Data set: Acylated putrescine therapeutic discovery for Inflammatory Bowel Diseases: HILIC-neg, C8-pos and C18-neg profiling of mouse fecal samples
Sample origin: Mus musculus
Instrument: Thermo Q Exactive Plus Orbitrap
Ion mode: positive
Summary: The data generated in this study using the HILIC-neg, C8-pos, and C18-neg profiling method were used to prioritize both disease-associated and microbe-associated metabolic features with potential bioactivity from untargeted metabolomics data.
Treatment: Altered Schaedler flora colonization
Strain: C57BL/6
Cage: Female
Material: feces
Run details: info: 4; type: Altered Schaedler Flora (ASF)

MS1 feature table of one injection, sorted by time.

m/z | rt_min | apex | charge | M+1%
293.186 | 0.69 | 2.5e5 | - | -
332.181 | 0.69 | 2.5e5 | - | -
346.176 | 0.69 | 2.4e5 | - | -
419.190 | 0.69 | 2.3e5 | - | -
225.076 | 0.69 | 2.2e5 | - | -
221.165 | 0.69 | 2.2e5 | - | -
505.279 | 0.70 | 1.4e6 | 1 | 29
589.303 | 0.70 | 1.3e6 | 1 | 37
297.144 | 0.70 | 1.2e6 | - | -
563.321 | 0.70 | 1.2e6 | - | -
549.320 | 0.70 | 1.2e6 | 1 | 42
359.163 | 0.70 | 1.2e6 | 1 | 28
292.248 | 0.70 | 1.2e6 | - | -
407.228 | 0.70 | 1.2e6 | - | -
303.133 | 0.70 | 1.1e6 | 1 | 24
324.155 | 0.70 | 1.0e6 | - | -
290.160 | 0.70 | 1.0e6 | - | -
310.176 | 0.70 | 9.6e5 | - | -
514.284 | 0.70 | 9.3e5 | - | -
367.150 | 0.70 | 9.3e5 | - | -
230.102 | 0.70 | 9.2e5 | - | -
430.210 | 0.70 | 9.1e5 | 1 | 45
247.128 | 0.70 | 8.9e5 | - | -
488.252 | 0.70 | 8.1e5 | - | -
476.306 | 0.70 | 7.9e5 | 1 | 37
326.171 | 0.70 | 7.6e5 | 1 | 30
338.207 | 0.70 | 7.5e5 | - | -
611.266 | 0.70 | 7.5e5 | 1 | 38
362.207 | 0.70 | 7.4e5 | - | -
304.150 | 0.70 | 7.3e5 | - | -
477.270 | 0.70 | 7.3e5 | - | -
276.108 | 0.70 | 7.3e5 | - | -
260.222 | 0.70 | 7.2e5 | - | -
321.217 | 0.70 | 7.0e5 | - | -
529.295 | 0.70 | 6.7e5 | 1 | 36
319.128 | 0.70 | 6.3e5 | - | -
391.207 | 0.70 | 6.2e5 | - | -
535.275 | 0.70 | 6.1e5 | - | -
335.160 | 0.70 | 5.9e5 | - | -
395.202 | 0.70 | 5.7e5 | - | -
340.186 | 0.70 | 5.6e5 | - | -
334.212 | 0.70 | 5.6e5 | - | -
263.139 | 0.70 | 5.3e5 | - | -
339.155 | 0.70 | 5.2e5 | - | -
375.190 | 0.70 | 5.0e5 | - | -
279.134 | 0.70 | 5.0e5 | - | -
458.296 | 0.70 | 4.7e5 | - | -
512.269 | 0.70 | 4.7e5 | - | -
307.165 | 0.70 | 4.6e5 | - | -
383.193 | 0.70 | 4.5e5 | - | -
600.291 | 0.70 | 4.3e5 | - | -
364.186 | 0.70 | 4.3e5 | - | -
410.174 | 0.70 | 4.3e5 | - | -
344.228 | 0.70 | 4.3e5 | - | -
229.118 | 0.70 | 4.3e5 | - | -
241.203 | 0.70 | 4.2e5 | - | -
392.228 | 0.70 | 4.2e5 | - | -
681.378 | 0.70 | 4.2e5 | - | -
296.160 | 0.70 | 4.2e5 | - | -
478.262 | 0.70 | 4.1e5 | - | -
322.176 | 0.70 | 4.1e5 | - | -
360.191 | 0.70 | 4.0e5 | - | -
239.139 | 0.70 | 4.0e5 | - | -
341.170 | 0.70 | 4.0e5 | - | -
425.191 | 0.70 | 3.9e5 | - | -
366.202 | 0.70 | 3.8e5 | - | -
242.186 | 0.70 | 3.8e5 | - | -
357.147 | 0.70 | 3.8e5 | - | -
435.165 | 0.70 | 3.8e5 | - | -
267.113 | 0.70 | 3.8e5 | - | -
444.281 | 0.70 | 3.7e5 | - | -
448.153 | 0.70 | 3.7e5 | - | -
584.307 | 0.70 | 3.7e5 | - | -
346.186 | 0.70 | 3.7e5 | - | -
366.180 | 0.70 | 3.7e5 | - | -
244.118 | 0.70 | 3.7e5 | - | -
320.279 | 0.70 | 3.7e5 | - | -
618.237 | 0.70 | 3.6e5 | - | -
285.144 | 0.70 | 3.6e5 | - | -
279.170 | 0.70 | 3.6e5 | - | -
546.294 | 0.70 | 3.5e5 | - | -
372.167 | 0.70 | 3.5e5 | - | -
270.134 | 0.70 | 3.5e5 | - | -
381.212 | 0.70 | 3.5e5 | - | -
376.223 | 0.70 | 3.5e5 | - | -
283.108 | 0.70 | 3.4e5 | - | -
346.212 | 0.70 | 3.4e5 | - | -
430.265 | 0.70 | 3.4e5 | - | -
414.202 | 0.70 | 3.4e5 | - | -
384.193 | 0.70 | 3.4e5 | - | -
261.144 | 0.70 | 3.4e5 | - | -
404.228 | 0.70 | 3.3e5 | - | -
325.175 | 0.70 | 3.3e5 | - | -
302.207 | 0.70 | 3.3e5 | - | -
352.186 | 0.70 | 3.2e5 | - | -
401.204 | 0.70 | 3.2e5 | - | -
340.259 | 0.70 | 3.2e5 | - | -
238.107 | 0.70 | 3.2e5 | - | -
337.212 | 0.70 | 3.1e5 | - | -
318.264 | 0.70 | 3.1e5 | - | -
